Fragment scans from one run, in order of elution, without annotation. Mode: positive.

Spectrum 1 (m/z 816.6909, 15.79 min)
m/z,Abund
60.080,31
71.072,18
86.096,156
87.099,38
98.983,11
104.106,31
124.999,84
126.002,12
184.072,1000
185.076,299
186.077,169
187.080,15

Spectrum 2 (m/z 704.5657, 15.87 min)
m/z,Abund
60.080,38
71.072,13
86.096,170
87.099,52
98.984,10
104.106,16
124.999,87
126.002,15
127.003,22
184.072,1000
185.076,419
186.077,346
187.080,47

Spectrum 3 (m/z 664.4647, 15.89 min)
m/z,Abund
55.054,20
60.051,26
67.054,31
69.069,24
81.069,26
83.085,15
95.085,31
146.981,637
262.251,32
280.262,47
500.480,58
518.490,23
540.472,1000
664.463,162

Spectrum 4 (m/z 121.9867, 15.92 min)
m/z,Abund
53.038,13
57.934,1000
58.942,21
59.940,49
67.054,15
75.945,14
79.054,38
80.049,14
94.064,32
95.048,20
106.064,15
107.072,38
107.971,147
121.987,14

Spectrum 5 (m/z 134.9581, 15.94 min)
m/z,Abund
56.964,988
57.934,58
58.942,124
70.980,1000
75.945,47
76.953,33
79.054,60
84.959,38
88.990,435
91.053,39
93.069,37
95.048,37
107.000,248
121.016,34

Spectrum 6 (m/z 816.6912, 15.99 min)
m/z,Abund
60.080,36
71.072,16
86.096,142
87.099,22
98.983,15
104.106,18
124.999,92
184.073,1000
185.076,170
186.077,60

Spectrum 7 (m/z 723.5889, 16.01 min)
m/z,Abund
56.049,32
60.080,44
71.072,59
86.096,622
87.099,27
124.999,62
146.981,450
184.072,1000
185.076,264
186.077,130
280.261,29
500.480,52
540.472,836
664.463,306

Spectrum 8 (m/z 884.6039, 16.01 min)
m/z,Abund
67.054,227
184.072,684
220.844,178
257.273,198
283.018,523
347.094,620
348.097,478
365.103,812
366.108,683
367.109,260
484.309,185
723.550,382
724.557,1000

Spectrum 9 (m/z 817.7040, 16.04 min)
m/z,Abund
60.080,33
71.072,19
86.096,155
87.099,19
98.983,14
104.106,19
124.999,82
184.072,1000
185.076,220
186.077,82

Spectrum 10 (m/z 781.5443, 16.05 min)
m/z,Abund
60.080,38
71.072,11
86.096,154
87.099,36
98.984,18
104.106,19
124.999,93
127.003,13
184.073,1000
185.076,325
186.077,213
187.080,29

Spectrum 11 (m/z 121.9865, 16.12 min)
m/z,Abund
53.038,15
57.934,1000
58.942,13
59.940,50
65.038,12
75.945,20
79.054,58
94.064,22
95.048,13
105.070,11
106.064,13
107.072,44
107.971,157
121.986,11

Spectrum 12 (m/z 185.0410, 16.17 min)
m/z,Abund
55.054,32
60.080,89
61.084,132
71.072,30
72.076,102
86.096,48
87.099,1000
88.952,268
98.983,259
105.110,32
106.962,44
124.999,585
126.003,395
129.069,30

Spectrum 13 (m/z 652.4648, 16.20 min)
m/z,Abund
55.054,21
67.054,18
69.069,22
79.053,22
81.069,20
83.085,23
93.069,23
146.981,690
250.251,23
280.263,64
488.480,53
506.491,25
528.473,1000
652.464,235

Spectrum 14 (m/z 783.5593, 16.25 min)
m/z,Abund
60.080,34
71.072,25
86.096,180
87.099,23
95.085,16
97.933,16
104.106,32
123.116,15
124.999,73
127.003,21
184.072,1000
185.076,257
186.077,147
342.705,15

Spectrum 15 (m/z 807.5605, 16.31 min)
m/z,Abund
60.080,41
86.096,164
87.099,31
124.999,77
184.072,1000
185.076,316
186.077,166
241.041,18
357.869,21
758.663,21

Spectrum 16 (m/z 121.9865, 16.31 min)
m/z,Abund
53.038,18
57.934,1000
58.942,25
59.940,57
67.054,15
75.945,20
79.054,51
80.049,13
89.906,12
89.960,11
94.064,28
106.064,15
107.072,41
107.971,156

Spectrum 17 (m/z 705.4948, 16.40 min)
m/z,Abund
60.080,43
86.096,140
87.099,30
124.999,87
184.072,1000
185.076,240
186.077,79
321.209,235
339.172,17
339.219,426
353.235,20
357.230,21
377.234,25
395.245,19

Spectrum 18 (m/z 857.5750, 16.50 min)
m/z,Abund
60.080,33
71.072,18
81.069,21
86.096,192
87.099,47
104.106,23
124.999,110
184.072,1000
185.076,304
186.077,205
187.080,20
198.950,17
203.205,17
243.296,18

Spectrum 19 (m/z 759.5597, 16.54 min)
m/z,Abund
60.080,38
71.072,12
86.096,144
87.099,42
98.983,12
104.106,16
124.999,79
127.003,18
184.072,1000
185.076,368
186.077,264
187.080,33

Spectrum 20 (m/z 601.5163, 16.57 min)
m/z,Abund
55.054,338
57.069,346
67.054,739
69.069,511
81.069,1000
83.085,393
93.069,430
95.085,942
97.100,254
107.085,271
109.100,543
121.100,259
123.116,283
601.511,911

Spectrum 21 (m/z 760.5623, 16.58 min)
m/z,Abund
60.080,39
71.072,15
86.096,221
87.099,65
98.984,17
104.106,20
124.999,105
126.002,11
127.003,38
184.072,1000
185.076,333
186.077,365
187.080,80
188.082,21

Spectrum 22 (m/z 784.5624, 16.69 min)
m/z,Abund
60.080,46
71.072,23
86.096,184
87.099,60
88.103,13
98.983,14
104.106,19
124.999,97
127.003,27
184.072,1000
185.076,457
186.077,409
187.080,72
188.081,14

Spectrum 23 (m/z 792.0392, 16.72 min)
m/z,Abund
60.080,31
71.072,72
86.096,514
98.983,22
104.106,46
124.999,184
163.014,89
181.026,59
184.072,1000
478.328,106
479.330,25
524.313,158
525.314,28
602.956,22

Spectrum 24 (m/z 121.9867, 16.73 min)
m/z,Abund
53.038,22
57.934,1000
58.932,18
58.942,27
59.940,45
67.054,18
75.945,15
79.053,61
80.049,26
93.057,16
94.064,43
106.065,16
107.072,47
107.971,165

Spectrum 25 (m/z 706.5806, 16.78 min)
m/z,Abund
60.080,38
71.072,14
86.096,156
87.099,49
104.106,15
124.999,87
126.003,11
127.003,21
184.072,1000
185.076,413
186.077,354
187.080,45

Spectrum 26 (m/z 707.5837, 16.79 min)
m/z,Abund
86.096,192
87.099,57
124.999,65
136.879,31
184.072,1000
185.075,509
186.077,618
187.080,167
188.081,41

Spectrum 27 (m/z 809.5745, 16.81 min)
m/z,Abund
60.080,45
71.072,22
84.100,23
86.096,158
87.099,58
98.984,26
124.999,115
184.073,1000
185.076,352
186.077,260
321.915,25

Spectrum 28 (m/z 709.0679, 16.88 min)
m/z,Abund
60.080,37
86.096,115
87.099,44
98.031,15
124.999,76
184.072,1000
184.100,20
185.076,290
186.077,168
187.080,18
317.178,39
366.715,17
503.805,16
527.350,16

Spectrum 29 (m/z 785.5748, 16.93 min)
m/z,Abund
60.080,45
71.072,21
86.096,172
87.099,44
98.983,17
104.106,11
124.999,95
126.002,10
127.003,17
184.072,1000
185.076,350
186.077,242
187.080,28

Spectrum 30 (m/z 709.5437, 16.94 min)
m/z,Abund
57.069,11
60.080,33
86.096,122
87.099,34
124.999,61
127.003,11
146.981,32
184.072,1000
185.076,349
186.077,325
187.080,49
293.271,12
688.991,11

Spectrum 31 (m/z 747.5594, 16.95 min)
m/z,Abund
60.080,40
67.054,37
81.069,26
86.096,128
87.099,37
124.999,84
146.981,207
147.984,27
148.985,23
184.073,1000
185.076,344
186.077,259
187.081,26
623.498,43

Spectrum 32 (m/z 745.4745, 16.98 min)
m/z,Abund
60.080,26
67.054,15
81.069,19
86.096,125
87.099,15
95.085,14
124.999,68
146.981,104
184.072,1000
185.076,141
621.485,21

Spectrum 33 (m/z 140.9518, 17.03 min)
m/z,Abund
60.986,48
78.996,33
80.992,74
82.946,36
95.008,41
95.085,34
97.007,57
99.002,207
111.022,119
113.018,1000
115.053,66
125.038,40
127.015,53
127.034,278

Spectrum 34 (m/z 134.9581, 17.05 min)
m/z,Abund
56.964,1000
57.934,42
58.942,104
70.980,935
74.975,32
75.945,35
76.953,31
79.054,48
84.959,41
88.990,423
91.053,32
104.947,31
107.000,187
121.016,37

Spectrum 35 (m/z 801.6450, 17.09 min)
m/z,Abund
55.054,22
57.069,19
60.080,26
67.054,28
71.072,33
81.069,33
86.096,269
95.085,37
104.106,29
124.999,105
146.981,28
163.015,25
184.072,1000
502.330,24

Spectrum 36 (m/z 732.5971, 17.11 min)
m/z,Abund
60.080,27
71.072,12
86.096,132
87.099,22
104.106,15
124.999,67
127.003,11
184.072,1000
185.076,176
186.077,139
187.080,18

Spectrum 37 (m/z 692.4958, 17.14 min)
m/z,Abund
55.054,25
67.054,30
69.069,24
79.054,19
81.069,33
95.085,35
146.981,750
184.072,17
262.251,30
308.293,54
528.512,67
546.518,18
568.504,1000
692.495,178

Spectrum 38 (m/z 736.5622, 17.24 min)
m/z,Abund
60.080,40
71.072,35
86.096,247
87.099,40
104.106,37
124.999,69
127.003,26
184.072,1000
185.076,349
186.077,390
187.080,105
425.149,21
476.312,27
478.327,23

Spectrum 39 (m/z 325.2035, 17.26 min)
m/z,Abund
56.964,173
293.178,340
311.188,1000
325.203,62

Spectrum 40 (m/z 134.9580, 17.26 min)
m/z,Abund
56.964,899
57.934,22
58.942,54
70.980,1000
74.975,27
79.053,32
84.959,40
88.990,733
93.021,26
103.005,43
104.947,21
107.000,625
121.015,128
125.010,94

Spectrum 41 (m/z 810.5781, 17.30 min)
m/z,Abund
60.080,48
71.072,29
86.096,211
87.099,65
88.102,13
98.983,12
104.106,14
124.999,102
126.003,16
127.003,30
184.072,1000
185.076,460
186.077,422
187.080,83

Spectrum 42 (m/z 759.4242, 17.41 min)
m/z,Abund
56.965,54
86.096,48
124.999,21
136.930,24
154.941,30
184.073,211
185.076,39
210.967,26
341.178,37
367.193,926
368.197,1000
385.204,20
386.208,20
449.196,31

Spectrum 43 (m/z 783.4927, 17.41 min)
m/z,Abund
60.080,34
71.073,18
86.096,156
87.099,18
98.984,13
104.106,20
124.999,88
184.072,1000
185.076,128
367.193,48

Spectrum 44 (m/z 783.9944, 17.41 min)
m/z,Abund
60.081,30
71.073,15
86.096,151
87.099,21
98.984,14
104.106,22
124.999,84
184.072,1000
185.076,148
186.077,18
367.193,44
368.196,11

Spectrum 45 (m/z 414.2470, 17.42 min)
m/z,Abund
86.096,295
91.057,45
180.957,67
198.967,93
264.267,65
280.127,1000
289.133,302
294.125,279
294.195,58
296.140,48
303.130,99
351.216,168
391.244,46
414.247,398

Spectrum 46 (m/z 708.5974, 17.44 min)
m/z,Abund
60.080,38
86.096,161
87.099,66
104.106,39
124.999,66
127.003,15
163.013,12
184.072,1000
185.076,408
186.077,341
187.080,34
314.856,12
395.179,12
473.201,14

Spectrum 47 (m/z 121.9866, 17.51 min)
m/z,Abund
56.964,17
57.934,1000
58.942,22
59.940,44
60.957,12
75.945,17
79.053,13
80.049,11
89.906,30
94.064,18
95.048,10
107.072,11
107.971,165

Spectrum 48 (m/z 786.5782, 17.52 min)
m/z,Abund
60.080,41
71.072,20
86.096,208
87.099,60
98.984,14
104.106,25
124.999,98
126.003,18
127.003,26
184.072,1000
185.076,416
186.077,470
187.080,87
188.082,15

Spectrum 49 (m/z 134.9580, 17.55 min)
m/z,Abund
56.964,1000
57.934,13
58.942,32
70.980,874
74.975,30
75.945,11
84.959,92
88.990,363
102.969,11
103.006,16
107.000,149
121.016,27
125.011,16

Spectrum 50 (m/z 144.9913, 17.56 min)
m/z,Abund
56.964,464
67.924,21
71.049,21
84.959,1000
86.942,39
98.986,28
99.043,29
100.957,20
102.969,125
105.069,25
115.053,19
116.996,23
117.069,24
130.932,46

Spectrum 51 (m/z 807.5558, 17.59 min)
m/z,Abund
60.080,37
71.072,37
71.085,27
86.096,329
87.099,54
95.085,28
124.999,92
146.981,230
147.984,43
148.985,52
184.072,1000
185.076,126
623.492,35
624.496,92

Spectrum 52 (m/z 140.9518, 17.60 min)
m/z,Abund
56.964,36
63.928,68
76.927,182
78.996,46
82.946,100
96.962,82
97.007,79
98.941,53
99.002,252
111.022,127
113.018,1000
115.053,69
125.038,48
127.034,382

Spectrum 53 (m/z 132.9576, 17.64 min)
m/z,Abund
56.942,61
58.997,28
68.982,535
70.065,60
72.937,31
77.008,24
86.992,848
91.023,57
101.008,63
104.907,97
105.003,1000
105.069,43
119.018,220
123.013,141

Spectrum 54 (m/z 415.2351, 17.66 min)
m/z,Abund
61.010,50
73.046,720
80.947,79
91.057,973
107.966,51
295.194,181
313.203,839
326.965,67
331.214,455
344.975,1000
345.974,191
369.228,55
387.151,103
405.161,54

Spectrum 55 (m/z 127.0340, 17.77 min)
m/z,Abund
53.038,40
55.017,43
60.986,30
62.929,1000
78.996,37
80.992,18
81.033,17
81.069,16
97.007,61
99.002,120
111.022,42
112.965,116
113.018,178
127.038,114

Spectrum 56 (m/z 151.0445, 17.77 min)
m/z,Abund
56.942,785
72.936,350
74.952,128
84.959,66
86.952,145
86.992,63
88.968,127
90.947,406
102.947,243
104.962,1000
105.002,68
108.957,71
118.978,62
122.973,315

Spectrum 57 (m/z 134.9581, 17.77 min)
m/z,Abund
56.964,1000
58.942,43
70.980,670
74.975,26
79.053,42
84.959,803
88.990,344
91.053,22
93.069,24
95.048,25
102.969,99
107.000,191
121.016,30
125.010,24

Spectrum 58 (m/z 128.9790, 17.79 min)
m/z,Abund
55.054,23
56.964,12
57.033,13
64.927,1000
68.942,18
70.065,35
71.068,43
84.044,14
100.075,14
101.078,40
113.018,27
114.963,115
115.014,39
119.029,21

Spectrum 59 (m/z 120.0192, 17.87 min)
m/z,Abund
55.934,1000
56.942,114
57.942,77
65.038,32
69.982,34
72.936,317
73.937,40
87.993,44
90.947,174
91.053,41
95.048,40
103.053,139
104.962,70
106.003,66

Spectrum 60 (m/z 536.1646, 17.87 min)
m/z,Abund
73.046,139
91.057,109
107.966,134
149.044,136
167.054,357
209.912,65
221.084,62
246.269,61
252.889,87
281.052,158
299.060,1000
344.974,187
359.029,132
415.033,120

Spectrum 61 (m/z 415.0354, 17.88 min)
m/z,Abund
56.964,42
61.010,31
73.046,762
91.057,970
105.072,32
149.012,28
295.194,179
313.203,833
326.966,68
331.214,407
344.975,1000
369.230,31
399.002,29
415.034,210

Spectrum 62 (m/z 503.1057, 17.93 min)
m/z,Abund
73.046,253
91.057,323
149.044,347
167.055,651
221.084,36
239.094,151
264.267,127
280.262,64
281.050,112
283.029,62
299.060,1000
344.975,318
359.026,120
415.034,145

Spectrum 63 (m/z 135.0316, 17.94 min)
m/z,Abund
56.964,558
58.942,18
70.980,124
79.054,26
84.959,1000
88.990,96
93.069,15
95.048,17
97.007,21
102.969,140
107.000,105
120.980,33
121.016,19
125.011,25

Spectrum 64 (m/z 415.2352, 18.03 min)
m/z,Abund
56.964,34
61.010,24
73.046,731
75.026,30
91.056,1000
105.072,22
149.012,34
295.194,149
313.203,563
326.966,72
331.214,343
344.975,991
345.024,26
345.975,151

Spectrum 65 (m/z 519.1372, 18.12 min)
m/z,Abund
73.046,231
91.057,233
149.044,217
167.054,477
223.062,53
225.042,80
239.093,92
280.262,70
281.050,110
283.029,76
299.060,1000
344.975,264
359.028,112
415.036,85

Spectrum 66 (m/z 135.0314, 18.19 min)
m/z,Abund
56.964,380
58.942,11
70.979,21
79.054,22
84.959,1000
88.990,24
91.053,11
93.069,15
102.969,127
107.000,27
120.980,20

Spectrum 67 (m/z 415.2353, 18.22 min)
m/z,Abund
62.989,29
73.046,753
74.046,24
75.025,24
91.056,1000
92.056,25
112.990,35
295.193,104
313.203,489
326.965,66
331.214,260
344.975,885
345.975,139
369.229,25

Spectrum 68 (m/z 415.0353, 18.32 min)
m/z,Abund
61.010,26
73.046,693
91.056,916
116.065,18
131.001,21
295.194,103
313.203,437
326.967,85
331.214,255
344.975,1000
345.023,31
370.064,19
399.002,25
415.035,219

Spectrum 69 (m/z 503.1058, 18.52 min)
m/z,Abund
73.046,260
91.057,313
149.044,291
167.055,689
221.083,35
239.094,148
264.268,41
265.018,22
281.049,107
283.029,66
299.060,1000
344.974,316
359.026,116
415.033,142

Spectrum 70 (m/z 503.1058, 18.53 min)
m/z,Abund
73.046,446
91.057,506
149.044,391
150.044,112
167.054,1000
168.055,259
240.094,164
281.054,115
299.061,764
300.061,912
344.975,221
345.976,382
360.029,137
416.035,211

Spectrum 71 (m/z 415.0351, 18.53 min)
m/z,Abund
61.010,39
62.989,24
73.046,742
75.026,26
89.060,21
91.056,986
295.195,59
313.203,395
326.967,63
331.214,219
344.925,22
344.975,1000
345.024,39
415.035,203

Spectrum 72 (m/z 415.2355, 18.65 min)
m/z,Abund
61.010,22
73.046,664
75.025,17
91.056,1000
109.067,17
188.228,18
270.139,17
295.194,68
313.203,321
326.966,85
331.214,206
344.975,960
345.975,198
374.902,18

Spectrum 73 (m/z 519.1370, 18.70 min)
m/z,Abund
73.046,231
91.057,257
149.044,191
167.054,427
223.062,48
225.042,72
239.094,109
262.251,34
281.050,101
283.029,64
299.060,1000
344.975,256
359.027,99
415.034,97

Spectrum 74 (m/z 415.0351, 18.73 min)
m/z,Abund
61.010,27
62.989,23
73.046,674
91.056,843
93.966,18
167.055,16
295.195,53
313.203,342
326.966,68
331.214,191
344.926,26
344.975,1000
399.002,25
415.035,205

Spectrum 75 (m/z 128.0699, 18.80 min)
m/z,Abund
53.038,52
54.033,62
55.054,281
57.044,129
67.041,90
68.049,58
70.064,1000
80.049,65
82.064,828
86.059,50
100.075,744
102.045,50
110.059,88
128.070,387

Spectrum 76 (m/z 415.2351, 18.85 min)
m/z,Abund
54.017,19
61.010,31
62.989,24
73.046,767
74.046,27
75.025,21
91.056,1000
167.055,19
295.195,61
313.203,327
326.967,67
331.214,176
344.975,981
345.975,161

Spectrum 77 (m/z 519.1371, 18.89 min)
m/z,Abund
73.046,199
91.056,240
149.044,246
167.054,430
223.063,33
225.042,80
239.094,110
280.263,40
281.050,103
283.029,112
299.060,1000
344.975,269
359.027,86
415.035,96

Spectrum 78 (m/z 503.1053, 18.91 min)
m/z,Abund
73.046,336
91.057,327
149.044,359
167.055,763
221.083,43
239.094,166
264.268,21
281.051,115
283.029,63
299.060,1000
326.964,28
344.975,337
359.027,127
415.034,141

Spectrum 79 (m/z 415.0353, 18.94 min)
m/z,Abund
56.964,25
61.010,33
73.046,684
91.056,961
131.040,27
149.011,23
167.054,30
295.194,77
313.203,365
326.966,72
331.174,25
331.214,161
344.975,1000
415.035,211

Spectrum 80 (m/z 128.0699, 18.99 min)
m/z,Abund
53.038,75
54.033,69
55.054,298
56.049,48
57.044,98
67.041,90
68.049,48
70.065,1000
80.049,85
82.064,828
86.059,54
100.075,730
110.059,95
128.070,394

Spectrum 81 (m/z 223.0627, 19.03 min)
m/z,Abund
55.054,97
55.934,157
56.964,125
61.929,73
73.046,99
84.959,148
91.056,187
169.931,160
193.964,155
208.032,125
209.011,106
210.011,1000

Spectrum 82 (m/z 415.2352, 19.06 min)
m/z,Abund
61.010,42
73.046,752
74.049,26
75.025,22
79.020,20
91.056,1000
295.193,54
313.203,293
313.243,27
326.965,72
331.214,184
344.975,937
345.046,20
345.975,173

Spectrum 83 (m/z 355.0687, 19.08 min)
m/z,Abund
57.069,32
71.085,34
72.080,90
73.046,628
74.046,100
74.050,53
91.057,1000
92.056,134
268.977,37
269.977,127
285.008,228
286.009,617
311.294,39
328.103,27

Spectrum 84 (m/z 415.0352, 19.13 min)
m/z,Abund
61.010,35
62.989,20
73.046,642
91.056,837
112.990,24
295.194,95
313.203,353
326.966,65
331.214,180
344.975,1000
345.024,22
369.229,22
399.004,25
415.035,217

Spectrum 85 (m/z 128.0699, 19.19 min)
m/z,Abund
53.038,58
54.033,59
55.054,281
56.049,50
57.044,114
67.041,99
68.049,58
70.064,1000
80.049,70
82.064,774
83.072,53
100.075,752
110.059,106
128.070,420

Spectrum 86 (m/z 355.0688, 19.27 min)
m/z,Abund
57.069,38
61.010,42
72.080,109
73.046,788
74.046,94
74.050,77
91.057,1000
92.056,140
267.998,44
268.977,49
269.977,111
285.008,294
286.009,688
311.293,60

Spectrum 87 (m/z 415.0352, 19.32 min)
m/z,Abund
61.010,30
73.046,684
75.026,30
91.057,908
149.010,20
167.054,21
295.194,83
313.204,301
326.966,84
331.214,183
344.975,1000
345.024,36
399.007,28
415.036,224

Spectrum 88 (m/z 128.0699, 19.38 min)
m/z,Abund
53.038,62
54.033,57
55.054,275
57.044,108
67.041,90
68.049,42
70.065,1000
80.049,54
82.064,773
83.072,50
86.059,55
100.075,690
110.059,66
128.070,338

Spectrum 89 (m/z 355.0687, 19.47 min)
m/z,Abund
57.069,41
72.080,121
73.046,693
74.046,120
74.050,75
90.091,45
91.057,1000
92.056,140
268.000,44
268.978,57
269.978,153
285.008,250
286.009,702
311.293,56

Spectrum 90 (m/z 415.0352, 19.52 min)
m/z,Abund
56.964,22
61.010,32
73.046,663
75.025,23
91.056,997
295.194,76
313.203,357
326.967,75
331.214,155
344.926,31
344.975,1000
345.024,25
399.003,24
415.035,234

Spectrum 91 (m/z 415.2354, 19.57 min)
m/z,Abund
56.964,22
61.010,33
68.974,19
73.046,732
91.056,938
295.194,95
313.203,414
326.966,72
331.214,216
344.975,1000
345.024,36
345.975,157
369.226,23
399.003,39

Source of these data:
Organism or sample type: Homo sapiens
Instrument: Orbitrap Fusion Lumos
Group: suite 1 material B
Extract: cold ethanol protein precipitation
Method: C18 HSS T3, positive mode
Material: plasma (NIST RM 8231 suite)
Data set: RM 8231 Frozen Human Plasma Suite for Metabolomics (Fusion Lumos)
